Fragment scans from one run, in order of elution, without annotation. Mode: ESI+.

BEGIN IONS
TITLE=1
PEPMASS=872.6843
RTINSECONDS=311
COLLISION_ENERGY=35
133.9864 59
140.8513 70
223.2851 72
450.9769 93
501.3013 100
END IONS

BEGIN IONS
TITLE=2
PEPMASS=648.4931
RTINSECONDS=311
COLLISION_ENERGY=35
95.0859 30
206.2315 24
277.2170 36
315.9308 28
339.2904 43
347.9809 29
613.4828 100
648.4898 48
END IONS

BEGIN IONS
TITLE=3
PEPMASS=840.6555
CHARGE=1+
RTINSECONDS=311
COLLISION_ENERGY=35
94.8909 26
95.0855 35
97.1011 31
98.0443 40
107.0851 31
109.1012 56
144.0429 45
216.2380 60
227.2009 100
252.0018 49
419.0440 59
509.3826 57
525.3793 98
832.9113 61
END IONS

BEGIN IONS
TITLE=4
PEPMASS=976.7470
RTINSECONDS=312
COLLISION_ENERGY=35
124.0760 61
153.0753 64
216.8853 73
275.8817 81
293.2108 89
375.7159 81
417.4427 97
613.4844 100
760.5628 97
761.2112 90
938.8539 97
970.4302 85
END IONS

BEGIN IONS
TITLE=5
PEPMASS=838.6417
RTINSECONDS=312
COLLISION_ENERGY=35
95.0854 69
101.8831 50
104.8998 57
105.0700 70
108.9841 66
109.0171 50
109.1015 80
121.9341 60
124.8454 58
126.1413 60
160.8231 73
227.2755 84
243.8408 100
329.6967 93
END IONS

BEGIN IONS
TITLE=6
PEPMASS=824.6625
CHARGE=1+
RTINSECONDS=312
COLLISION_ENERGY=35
105.9239 54
119.0572 49
212.9214 74
266.2570 64
436.4941 79
442.7527 83
585.9846 100
END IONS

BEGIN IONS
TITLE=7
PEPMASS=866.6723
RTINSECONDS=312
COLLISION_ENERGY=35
95.0856 53
105.9201 44
112.0403 50
133.0861 100
133.1018 47
186.1161 64
204.1790 63
368.6794 77
502.2364 70
617.5756 69
END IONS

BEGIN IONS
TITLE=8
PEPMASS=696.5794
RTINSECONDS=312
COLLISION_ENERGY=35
89.0598 100
98.0011 48
280.2396 52
593.2909 53
680.1144 53
END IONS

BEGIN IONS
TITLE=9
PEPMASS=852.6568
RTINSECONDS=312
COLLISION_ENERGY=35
91.0574 35
223.0641 27
225.0433 33
285.0103 62
299.0623 70
301.0598 30
355.0712 100
356.0719 50
357.0691 65
359.0297 47
360.0300 26
361.0277 28
371.1028 39
431.0884 28
END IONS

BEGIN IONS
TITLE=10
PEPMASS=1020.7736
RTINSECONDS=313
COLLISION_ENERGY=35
110.9583 34
129.0827 41
143.0647 36
150.1542 38
171.0729 38
221.8680 53
481.1180 49
560.2388 56
782.7193 69
1020.7706 100
END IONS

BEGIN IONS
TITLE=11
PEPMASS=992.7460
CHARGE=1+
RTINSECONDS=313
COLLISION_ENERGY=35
104.0271 50
107.0856 63
108.8467 38
108.8870 42
126.9550 50
130.0262 54
133.0860 100
145.8988 52
152.0782 60
293.2119 94
318.2992 64
323.0962 71
559.3586 79
613.4802 85
END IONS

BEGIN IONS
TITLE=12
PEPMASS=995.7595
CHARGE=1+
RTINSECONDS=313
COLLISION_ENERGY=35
98.0170 43
121.1012 61
140.9478 53
245.1947 79
246.9576 68
277.2160 80
551.9927 73
868.7883 100
END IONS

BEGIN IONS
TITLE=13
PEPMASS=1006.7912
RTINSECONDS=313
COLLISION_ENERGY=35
205.1394 69
275.2007 74
293.2124 100
436.8625 83
465.8322 75
486.8196 82
488.3637 80
589.6749 79
631.4973 82
748.3198 72
755.6885 84
773.1783 80
795.0269 82
821.1912 95
END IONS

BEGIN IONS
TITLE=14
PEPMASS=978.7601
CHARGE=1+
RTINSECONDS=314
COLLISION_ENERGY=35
104.0268 25
109.1013 30
129.0234 35
132.8680 36
148.0816 38
244.8434 41
271.9142 61
293.2107 63
423.2756 57
436.5276 51
493.3899 86
533.4194 77
615.5010 100
623.8253 52
END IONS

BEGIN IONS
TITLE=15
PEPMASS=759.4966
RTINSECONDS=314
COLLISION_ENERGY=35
97.9782 4
127.0789 5
187.9799 7
198.9680 25
216.9794 13
218.0093 7
383.3330 11
384.3352 12
416.1890 15
444.2202 22
489.2328 11
566.3420 8
624.4089 10
759.4976 100
END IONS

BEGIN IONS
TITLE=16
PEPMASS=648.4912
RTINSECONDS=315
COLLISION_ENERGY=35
210.7629 37
333.1357 35
385.1358 38
560.4000 100
613.4896 42
648.4915 83
END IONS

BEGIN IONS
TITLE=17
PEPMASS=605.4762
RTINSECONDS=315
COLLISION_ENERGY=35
122.0109 16
181.8040 17
213.0517 17
296.8927 18
334.7748 18
430.6643 19
447.5303 20
600.2809 18
605.4769 100
END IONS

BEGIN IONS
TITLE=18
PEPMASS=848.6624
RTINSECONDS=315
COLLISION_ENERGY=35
89.0597 100
133.0860 89
135.1169 44
199.8246 47
207.7631 45
211.2155 37
236.7652 44
241.2172 71
277.2165 85
281.0575 43
504.5608 46
514.7345 54
646.0829 49
733.5879 56
END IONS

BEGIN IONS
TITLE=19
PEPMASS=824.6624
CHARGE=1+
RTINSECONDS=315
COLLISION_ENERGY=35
99.0836 40
103.1199 41
116.1156 44
212.8305 74
279.7643 68
283.7763 70
305.1402 65
390.2734 69
443.2700 78
467.3676 100
505.3566 81
555.3365 73
557.9204 74
824.6641 92
END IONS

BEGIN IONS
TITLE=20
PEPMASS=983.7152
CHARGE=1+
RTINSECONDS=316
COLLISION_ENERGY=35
110.0357 4
246.0961 6
705.3913 5
895.6277 21
965.7041 9
983.7147 100
END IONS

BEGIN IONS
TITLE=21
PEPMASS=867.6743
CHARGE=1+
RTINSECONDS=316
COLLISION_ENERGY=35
92.9473 36
97.9305 41
163.8357 70
326.6796 77
393.0497 90
423.4576 94
513.8939 86
774.6298 93
833.4434 100
END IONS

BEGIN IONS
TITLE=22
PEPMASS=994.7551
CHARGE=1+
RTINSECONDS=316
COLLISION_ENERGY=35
105.0811 27
107.0856 36
109.9462 31
177.8783 43
274.9804 48
293.2118 100
631.4919 70
642.3171 51
812.6388 54
832.9882 67
END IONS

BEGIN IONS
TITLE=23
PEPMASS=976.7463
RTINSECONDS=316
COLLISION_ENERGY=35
166.0869 54
179.1434 55
192.0956 53
225.9789 61
277.2168 76
281.2542 71
289.1816 59
293.2125 100
496.7663 66
549.0387 61
597.1199 65
641.4468 76
753.9201 63
976.7462 90
END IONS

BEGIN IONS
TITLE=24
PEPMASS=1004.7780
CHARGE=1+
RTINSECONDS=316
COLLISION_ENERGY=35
115.0714 45
129.8964 46
145.1375 58
193.1580 61
210.9097 91
277.2164 77
285.1088 77
312.1553 78
433.4977 73
507.7090 74
607.5812 85
626.7544 70
921.5583 100
996.7910 77
END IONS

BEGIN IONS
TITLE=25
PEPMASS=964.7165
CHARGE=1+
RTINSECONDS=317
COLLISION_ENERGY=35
121.9680 59
177.1126 85
187.1223 69
302.8926 71
659.4606 100
END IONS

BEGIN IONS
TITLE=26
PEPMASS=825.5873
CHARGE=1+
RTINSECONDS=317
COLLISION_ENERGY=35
89.8762 7
95.0856 8
103.9159 9
171.9902 13
184.0734 100
219.1808 13
301.1850 14
535.3607 23
589.2332 14
738.5043 17
808.5854 21
END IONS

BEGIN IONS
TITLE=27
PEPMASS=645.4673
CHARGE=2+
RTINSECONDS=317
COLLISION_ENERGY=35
147.3512 5
147.3609 8
173.4544 4
173.4634 16
247.1311 5
303.1573 8
313.2729 4
335.2199 5
517.3871 4
545.3828 7
559.3976 100
629.4761 21
630.4837 5
647.4863 60
END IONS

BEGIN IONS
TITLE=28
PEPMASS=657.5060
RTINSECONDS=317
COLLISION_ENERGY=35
89.0597 17
102.9020 6
113.0184 8
133.0860 12
153.8928 6
154.1496 7
177.1130 7
184.0737 16
199.1249 9
224.0405 8
307.0347 7
399.9668 7
450.7449 8
657.5085 100
END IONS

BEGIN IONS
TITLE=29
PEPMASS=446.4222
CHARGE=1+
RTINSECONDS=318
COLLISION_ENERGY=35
114.4833 12
147.3329 12
147.3413 19
147.3516 22
147.3615 41
147.3712 19
147.3814 15
147.3999 14
150.3559 12
173.4595 100
232.5696 12
283.8535 13
402.2435 13
428.3631 17
END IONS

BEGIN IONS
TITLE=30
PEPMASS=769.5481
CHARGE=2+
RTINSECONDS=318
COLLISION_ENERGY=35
133.0860 100
173.4549 57
173.4645 98
177.1125 59
199.1256 20
206.1687 15
221.1387 28
341.3414 21
378.3000 16
397.2423 15
412.5251 13
761.5328 17
769.5485 44
1424.6577 15
END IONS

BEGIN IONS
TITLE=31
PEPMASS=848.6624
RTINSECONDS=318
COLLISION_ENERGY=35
89.0597 82
95.0855 43
107.9680 38
109.0311 41
131.9456 56
133.0862 100
203.0434 57
228.9241 57
241.2170 86
277.2180 73
333.0349 64
491.3751 82
631.4949 77
840.4812 69
END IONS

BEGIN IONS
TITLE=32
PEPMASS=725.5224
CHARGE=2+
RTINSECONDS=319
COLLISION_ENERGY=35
133.0859 22
134.0000 7
158.0669 8
173.4580 100
193.4208 9
231.5766 8
278.6423 10
300.6248 10
309.8509 11
664.7838 10
685.9200 10
700.5878 10
921.6973 11
1121.3710 11
END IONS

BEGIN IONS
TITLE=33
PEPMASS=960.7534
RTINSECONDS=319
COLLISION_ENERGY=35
133.9342 58
153.9001 63
158.9772 67
199.1019 75
213.0148 74
287.8374 72
326.9682 90
406.2766 94
462.8904 91
613.4828 100
723.8916 87
END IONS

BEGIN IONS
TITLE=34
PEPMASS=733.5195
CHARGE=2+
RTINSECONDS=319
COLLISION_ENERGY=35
133.0860 39
148.8857 9
173.4580 100
176.5320 9
177.1125 25
184.0736 45
289.3319 11
329.1839 11
460.4854 12
472.2003 10
590.3393 11
654.7680 12
731.1909 10
735.5654 17
END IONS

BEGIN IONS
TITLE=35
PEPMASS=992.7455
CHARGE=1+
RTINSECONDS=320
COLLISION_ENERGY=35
109.1013 53
132.9699 70
145.1014 63
150.9831 59
166.1331 69
178.1522 65
205.9382 65
293.2116 94
319.8527 81
396.6662 91
404.2708 94
544.7321 100
577.5414 92
873.3159 90
END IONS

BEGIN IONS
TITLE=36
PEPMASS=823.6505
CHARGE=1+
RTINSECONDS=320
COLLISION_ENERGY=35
186.1322 74
208.0095 70
385.9715 77
467.3760 97
490.8885 79
615.2263 100
END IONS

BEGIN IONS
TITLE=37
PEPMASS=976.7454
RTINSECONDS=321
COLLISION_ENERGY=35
104.9263 30
109.1013 28
131.0860 44
211.7581 52
252.0767 48
277.2158 73
279.1350 59
293.2108 100
392.3846 46
526.9513 46
641.4409 73
849.1151 55
END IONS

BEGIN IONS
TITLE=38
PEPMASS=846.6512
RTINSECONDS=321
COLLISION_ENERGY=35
91.8638 26
95.0939 25
98.1248 21
109.9256 35
184.0735 81
277.2167 100
283.2642 94
288.0045 47
364.8507 55
442.1480 46
811.7582 46
END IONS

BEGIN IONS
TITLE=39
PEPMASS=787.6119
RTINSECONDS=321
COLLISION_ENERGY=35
86.0131 35
94.1268 42
98.1093 39
118.0910 43
122.1143 67
133.1760 46
146.0567 53
154.0827 70
163.0496 66
260.9832 71
416.5080 80
631.0901 77
699.4843 100
END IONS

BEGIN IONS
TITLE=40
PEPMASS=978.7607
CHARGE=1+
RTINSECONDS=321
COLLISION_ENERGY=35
99.9230 25
109.1010 48
271.7487 40
277.2155 51
293.2117 100
371.4586 43
385.9520 43
491.3751 60
521.3458 55
613.4813 45
631.4929 87
902.2507 56
END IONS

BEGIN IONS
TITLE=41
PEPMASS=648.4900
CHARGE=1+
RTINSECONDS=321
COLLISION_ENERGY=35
156.9803 3
185.9542 3
313.2755 5
332.7455 3
378.2856 4
532.4092 6
559.3961 19
560.4007 100
630.4793 28
648.4893 51
END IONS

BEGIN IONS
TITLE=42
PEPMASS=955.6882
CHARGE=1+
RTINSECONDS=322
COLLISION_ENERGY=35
103.0388 8
179.0727 14
186.9287 13
353.8255 14
538.5137 15
553.6246 15
701.9247 14
955.6833 100
END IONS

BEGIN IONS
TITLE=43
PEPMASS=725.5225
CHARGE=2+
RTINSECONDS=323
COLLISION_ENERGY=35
133.0860 58
173.4576 100
173.4669 17
177.1122 27
221.1388 16
266.7679 9
301.0154 9
588.0591 11
607.5822 10
645.8561 10
693.9056 10
717.0084 9
725.5270 14
1309.9500 9
END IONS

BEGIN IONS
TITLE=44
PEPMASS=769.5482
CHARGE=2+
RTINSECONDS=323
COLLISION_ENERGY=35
133.0860 61
147.3457 17
147.3554 41
147.3666 24
147.3758 17
173.4599 100
177.1127 27
221.1382 14
400.6923 16
486.5958 14
680.6465 14
769.5458 32
1089.2025 13
1168.8707 16
END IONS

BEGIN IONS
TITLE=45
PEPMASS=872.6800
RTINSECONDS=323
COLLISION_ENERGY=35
95.0856 64
95.0888 52
103.8707 63
111.8977 58
144.9570 100
160.9326 80
170.9598 88
213.1637 99
580.6133 97
END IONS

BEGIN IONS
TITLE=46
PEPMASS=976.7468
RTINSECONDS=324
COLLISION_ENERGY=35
107.0857 61
277.2159 87
355.3358 55
373.9141 65
382.0375 55
399.0184 57
434.2612 70
462.3643 64
534.3481 70
613.4848 75
629.4733 64
640.2255 60
773.2903 75
976.7337 100
END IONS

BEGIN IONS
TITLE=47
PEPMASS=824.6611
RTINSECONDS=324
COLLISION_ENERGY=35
95.0853 40
100.0031 53
113.0402 54
122.1012 55
128.0038 65
153.1270 73
203.1708 68
208.1088 82
260.0179 75
273.7213 88
296.6764 84
603.2153 99
737.7429 89
771.3413 100
END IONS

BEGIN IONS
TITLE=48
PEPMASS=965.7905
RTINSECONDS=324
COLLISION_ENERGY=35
102.0483 44
115.9544 52
117.9569 50
120.1162 56
133.0861 78
147.1833 86
160.0679 75
163.8980 69
223.0911 69
357.1806 86
429.3994 86
618.2833 80
628.4097 100
END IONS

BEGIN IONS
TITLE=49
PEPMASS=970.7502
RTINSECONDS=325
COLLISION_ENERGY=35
121.1017 80
129.0363 62
142.9417 73
161.9600 61
183.9007 70
235.8863 88
273.8555 91
393.8090 100
489.0895 99
553.4272 87
667.8640 88
751.5079 89
END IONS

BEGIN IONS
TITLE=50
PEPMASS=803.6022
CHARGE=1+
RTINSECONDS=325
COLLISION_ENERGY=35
104.8678 8
117.9946 7
121.9103 7
145.8659 10
150.0068 9
179.1862 10
184.0738 57
202.2338 11
239.2859 10
274.0141 11
276.0753 11
297.3502 11
577.3308 13
803.5980 100
END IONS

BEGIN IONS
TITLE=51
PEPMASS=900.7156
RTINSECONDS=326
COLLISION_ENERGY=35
95.0474 44
141.9084 75
211.8263 76
251.0700 75
348.7887 100
610.1512 96
END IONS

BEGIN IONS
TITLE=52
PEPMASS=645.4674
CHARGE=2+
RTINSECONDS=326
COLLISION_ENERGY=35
133.0858 6
173.4569 28
173.4662 12
211.0581 5
223.1310 5
335.2547 4
407.2799 7
478.3650 6
507.3668 10
547.3964 5
559.3975 100
629.4760 46
630.4830 7
647.4857 95
END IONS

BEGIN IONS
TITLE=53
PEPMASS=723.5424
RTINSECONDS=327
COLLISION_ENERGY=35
86.0971 13
89.1077 4
109.8737 3
146.9830 16
484.9470 4
540.4807 81
664.4743 99
704.5880 3
723.5479 100
END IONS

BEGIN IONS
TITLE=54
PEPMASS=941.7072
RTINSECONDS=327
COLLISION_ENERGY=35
99.1293 11
118.1235 11
140.1278 15
143.1309 13
216.2644 15
229.8892 15
259.1651 19
356.9452 18
411.4092 17
483.7059 20
509.3625 18
511.4887 19
941.7020 100
END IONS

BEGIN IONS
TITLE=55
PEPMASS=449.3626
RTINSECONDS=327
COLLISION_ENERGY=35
67.9410 28
69.0861 28
71.0856 44
89.0597 38
96.0244 26
133.0861 42
221.0244 28
392.2433 29
439.5046 24
449.3618 100
END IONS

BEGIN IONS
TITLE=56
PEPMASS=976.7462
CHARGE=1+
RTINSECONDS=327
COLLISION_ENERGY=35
135.1165 39
145.0660 38
277.2163 100
289.1802 65
356.9375 45
401.9083 53
473.9017 51
541.7554 47
543.9184 52
613.4779 60
615.5012 47
889.6879 48
920.1386 54
976.7393 79
END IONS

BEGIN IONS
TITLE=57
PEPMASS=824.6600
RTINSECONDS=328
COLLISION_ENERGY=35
109.1014 55
172.1210 70
181.9318 62
184.2076 51
185.0079 52
385.3611 61
408.0552 69
426.3164 59
493.3915 100
499.3567 61
572.4981 64
617.5136 99
678.4218 66
743.5829 63
END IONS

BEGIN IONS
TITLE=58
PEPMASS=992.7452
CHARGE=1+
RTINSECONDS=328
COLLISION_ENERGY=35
114.8763 51
114.9709 56
117.1062 65
119.1042 61
213.8752 90
232.0831 80
286.2169 100
290.0600 88
759.5980 97
779.3080 97
791.5823 97
841.6645 100
940.0173 100
END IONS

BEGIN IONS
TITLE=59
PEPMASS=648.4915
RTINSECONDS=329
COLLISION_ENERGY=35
89.0597 15
195.7976 16
211.0583 17
262.0655 19
352.3138 19
508.3670 26
630.4797 55
648.4895 100
END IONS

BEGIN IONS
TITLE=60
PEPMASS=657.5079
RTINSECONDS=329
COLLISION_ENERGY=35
81.0700 1
89.0597 3
91.9367 2
113.9125 2
133.0860 2
177.1122 2
217.7767 1
244.3056 1
290.0038 2
314.2474 1
318.3718 1
339.1216 2
657.5079 100
END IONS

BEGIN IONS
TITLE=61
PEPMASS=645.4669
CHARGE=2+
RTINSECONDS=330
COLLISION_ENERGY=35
138.0290 5
147.3565 14
147.3665 8
173.4626 26
394.2708 8
407.2775 15
477.3557 5
478.3650 8
507.3662 25
519.3657 5
559.3978 12
629.4763 57
630.4828 6
647.4856 100
END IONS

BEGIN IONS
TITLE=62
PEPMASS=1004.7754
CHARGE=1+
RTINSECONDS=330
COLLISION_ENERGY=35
154.1772 47
185.2278 59
277.2162 88
288.0942 58
348.2868 61
393.6613 65
452.5035 60
476.9422 69
613.4850 100
END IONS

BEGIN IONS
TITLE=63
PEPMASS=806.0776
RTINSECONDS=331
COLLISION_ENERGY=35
89.0596 100
109.1013 33
114.0379 32
133.0860 89
199.1578 35
385.0900 52
727.2024 47
END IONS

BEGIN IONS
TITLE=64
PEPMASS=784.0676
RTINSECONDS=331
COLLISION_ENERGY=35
89.0598 61
110.9152 57
130.8272 54
154.9158 72
281.8633 74
751.8812 100
END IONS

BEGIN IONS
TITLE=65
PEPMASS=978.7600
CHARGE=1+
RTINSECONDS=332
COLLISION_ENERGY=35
104.9025 42
106.9847 38
132.0830 50
153.0375 46
153.1238 52
158.1310 46
174.7903 50
179.9327 51
244.1340 61
277.2176 100
453.5268 65
497.7304 68
813.4755 70
END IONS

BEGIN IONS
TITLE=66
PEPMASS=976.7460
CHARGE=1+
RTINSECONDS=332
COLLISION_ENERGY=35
107.0849 44
118.0995 41
200.1771 53
223.7452 54
277.2169 98
283.0612 52
308.3053 67
442.8842 63
615.4996 100
670.8307 67
671.7751 61
686.5367 60
840.4295 60
976.7379 100
END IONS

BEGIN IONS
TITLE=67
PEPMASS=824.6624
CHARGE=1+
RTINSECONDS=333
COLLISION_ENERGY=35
93.0700 60
95.0855 60
96.9966 44
105.9744 50
109.1013 67
173.0013 67
194.2066 72
194.8315 76
195.0789 74
265.2519 78
358.1104 91
437.1312 78
484.1573 79
507.3697 100
END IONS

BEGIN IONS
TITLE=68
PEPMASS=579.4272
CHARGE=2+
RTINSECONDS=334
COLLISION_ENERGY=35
133.0860 90
147.3475 39
147.3574 80
147.3673 48
173.4558 92
173.4655 100
177.1124 44
178.1152 26
201.5748 25
309.1900 27
342.6721 25
370.3275 27
391.3578 25
398.1988 26
END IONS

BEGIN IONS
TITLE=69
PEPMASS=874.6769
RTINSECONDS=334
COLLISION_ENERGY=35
96.9105 53
97.8612 57
98.9505 55
109.8473 55
533.0092 100
END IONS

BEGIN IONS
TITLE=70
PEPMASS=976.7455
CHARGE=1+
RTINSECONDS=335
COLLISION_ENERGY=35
109.1014 29
151.0237 29
151.1121 45
185.1330 30
222.8836 28
277.2163 57
278.2068 36
339.2114 30
520.8561 42
544.4536 32
613.4866 37
615.4937 29
880.6002 33
976.7347 100
END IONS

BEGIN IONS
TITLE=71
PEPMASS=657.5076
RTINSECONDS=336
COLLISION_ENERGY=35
89.0597 1
133.0860 1
319.2246 2
339.2913 1
375.2517 2
657.5078 100
END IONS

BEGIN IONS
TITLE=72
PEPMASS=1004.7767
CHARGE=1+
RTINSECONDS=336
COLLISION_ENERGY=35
112.0962 40
115.1545 48
133.8899 48
147.8557 49
184.2331 49
189.9799 52
222.0744 52
244.1765 54
277.2173 100
300.1127 75
320.9277 57
613.4789 87
788.9244 66
800.3438 79
END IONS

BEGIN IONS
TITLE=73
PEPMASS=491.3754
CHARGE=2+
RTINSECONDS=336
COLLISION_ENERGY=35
109.1012 12
133.0859 12
147.3352 8
147.3546 16
147.3645 14
147.3746 9
149.0234 17
173.4582 38
220.9350 8
288.9226 27
378.8422 9
448.3524 14
493.3149 21
493.3902 100
END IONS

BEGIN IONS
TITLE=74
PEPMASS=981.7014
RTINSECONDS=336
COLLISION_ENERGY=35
151.1120 10
261.8254 10
311.1628 11
391.2694 14
562.0563 12
893.6034 22
959.8223 13
981.6981 100
END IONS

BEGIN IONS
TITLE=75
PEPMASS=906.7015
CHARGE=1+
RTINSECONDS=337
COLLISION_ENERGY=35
95.0856 4
98.8800 2
107.1304 3
129.8399 4
167.0704 18
171.9273 4
207.1013 4
277.2173 5
431.3534 100
561.4459 6
701.3239 5
729.9672 6
830.6008 5
END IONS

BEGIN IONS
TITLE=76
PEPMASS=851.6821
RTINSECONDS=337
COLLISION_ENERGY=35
170.1180 99
286.1929 78
309.7568 78
344.8134 76
357.1006 74
498.8848 89
527.8502 86
678.9076 78
685.5820 79
701.7625 77
771.4935 85
784.7640 100
817.2344 85
830.5259 80
END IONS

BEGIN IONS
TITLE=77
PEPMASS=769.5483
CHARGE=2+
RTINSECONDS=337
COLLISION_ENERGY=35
133.0861 46
173.4581 100
173.4674 14
177.1123 23
219.1226 8
227.1282 11
227.2010 22
251.6658 10
309.1916 9
325.4981 8
437.2623 11
479.3389 18
483.3714 11
1371.2207 11
END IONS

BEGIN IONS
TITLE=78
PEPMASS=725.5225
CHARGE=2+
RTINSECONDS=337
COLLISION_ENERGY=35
133.0860 100
173.4584 98
173.4675 20
177.1124 46
221.1386 29
272.7403 10
341.3417 13
385.3675 12
429.0262 11
717.0141 12
725.5211 17
828.5193 10
1080.7872 11
1213.8765 12
END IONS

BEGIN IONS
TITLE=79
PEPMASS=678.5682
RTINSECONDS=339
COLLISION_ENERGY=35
81.0699 4
93.0698 4
107.0856 3
135.1170 4
151.1118 4
161.1325 4
179.1432 9
184.0735 30
185.0768 6
277.2167 22
295.2272 5
339.2904 23
351.2540 27
615.4996 100
END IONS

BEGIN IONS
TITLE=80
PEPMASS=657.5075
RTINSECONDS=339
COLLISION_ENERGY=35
89.0597 2
133.0863 1
177.1128 1
230.9240 1
232.0353 1
298.2047 1
319.2247 1
339.2899 1
375.2518 2
398.2464 1
429.8610 1
602.1897 1
657.5075 100
END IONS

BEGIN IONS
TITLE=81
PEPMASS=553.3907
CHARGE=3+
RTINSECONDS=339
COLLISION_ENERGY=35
147.3557 1
173.4605 2
263.1987 2
313.1815 43
553.3908 100
END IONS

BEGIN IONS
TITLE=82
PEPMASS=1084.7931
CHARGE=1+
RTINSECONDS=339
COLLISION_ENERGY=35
145.0745 6
240.0794 6
258.0148 5
270.0495 6
313.1816 51
314.1848 22
325.6687 6
340.8912 6
474.3438 7
553.3910 100
554.3937 91
676.8896 6
END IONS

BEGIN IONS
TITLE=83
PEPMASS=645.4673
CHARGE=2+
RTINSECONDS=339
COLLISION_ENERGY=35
117.0909 12
133.0860 100
134.0895 20
173.4549 27
173.4643 48
177.1123 41
178.1162 12
199.1256 11
221.1384 21
357.3379 14
461.2854 14
637.9556 15
917.5643 12
965.7112 10
END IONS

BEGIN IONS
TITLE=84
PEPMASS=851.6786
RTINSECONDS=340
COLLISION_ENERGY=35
94.0117 42
138.8805 64
144.9002 58
162.1030 63
284.1795 72
355.0710 100
440.2284 70
443.8842 69
588.0154 72
646.0488 75
679.3044 68
698.0770 80
825.2217 73
END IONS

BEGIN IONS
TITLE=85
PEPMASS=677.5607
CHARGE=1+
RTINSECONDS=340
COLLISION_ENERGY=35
86.0964 8
104.1070 1
124.9999 6
184.0736 100
677.5620 3
END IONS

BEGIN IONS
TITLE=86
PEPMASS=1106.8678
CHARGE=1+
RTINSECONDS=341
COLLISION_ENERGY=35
105.0004 38
111.1166 2
123.0109 2
189.9040 2
234.8793 1
273.1884 8
291.1995 6
345.2104 14
395.6858 1
513.4003 2
531.4088 100
588.0438 2
702.2325 2
929.6294 2
END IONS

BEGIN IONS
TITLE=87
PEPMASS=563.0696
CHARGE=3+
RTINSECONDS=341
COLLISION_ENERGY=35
167.1795 14
173.4544 28
173.4635 100
177.1124 13
193.0168 60
211.0273 49
289.1835 74
361.2039 24
375.7002 12
379.2163 84
412.8011 13
547.3312 24
547.4044 63
738.0003 12
END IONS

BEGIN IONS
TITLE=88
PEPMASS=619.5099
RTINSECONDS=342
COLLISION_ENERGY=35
89.1073 100
105.0005 8
111.0418 2
139.8928 2
232.1282 3
249.9288 2
277.3434 3
351.0283 3
479.4822 2
531.4095 4
569.5247 2
594.9488 2
END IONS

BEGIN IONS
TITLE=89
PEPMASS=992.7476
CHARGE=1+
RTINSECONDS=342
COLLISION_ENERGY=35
105.9671 56
109.1013 51
153.1161 77
153.9479 68
277.2168 95
415.9946 93
419.8844 100
518.8437 82
END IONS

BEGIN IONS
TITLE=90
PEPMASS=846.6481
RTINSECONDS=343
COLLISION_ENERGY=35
95.0857 44
106.0189 47
140.8277 60
235.8358 89
283.2637 93
293.2130 93
540.3186 90
735.4152 100
END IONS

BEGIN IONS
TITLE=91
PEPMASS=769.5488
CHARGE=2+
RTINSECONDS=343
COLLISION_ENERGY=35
133.0860 100
173.4545 17
173.4642 42
177.1124 56
199.1257 14
221.1390 23
227.2009 24
341.3426 15
353.2180 12
385.3687 18
397.2452 13
761.0357 11
761.5381 15
769.5508 32
END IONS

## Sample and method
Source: Homo sapiens
MS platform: Obitrap ID-X Tribrid
Decomposition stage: Fresh
Time: 2-10 days (fresh, pre-placement)
Clinical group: deceased body donor
Material: tibial bone
Method: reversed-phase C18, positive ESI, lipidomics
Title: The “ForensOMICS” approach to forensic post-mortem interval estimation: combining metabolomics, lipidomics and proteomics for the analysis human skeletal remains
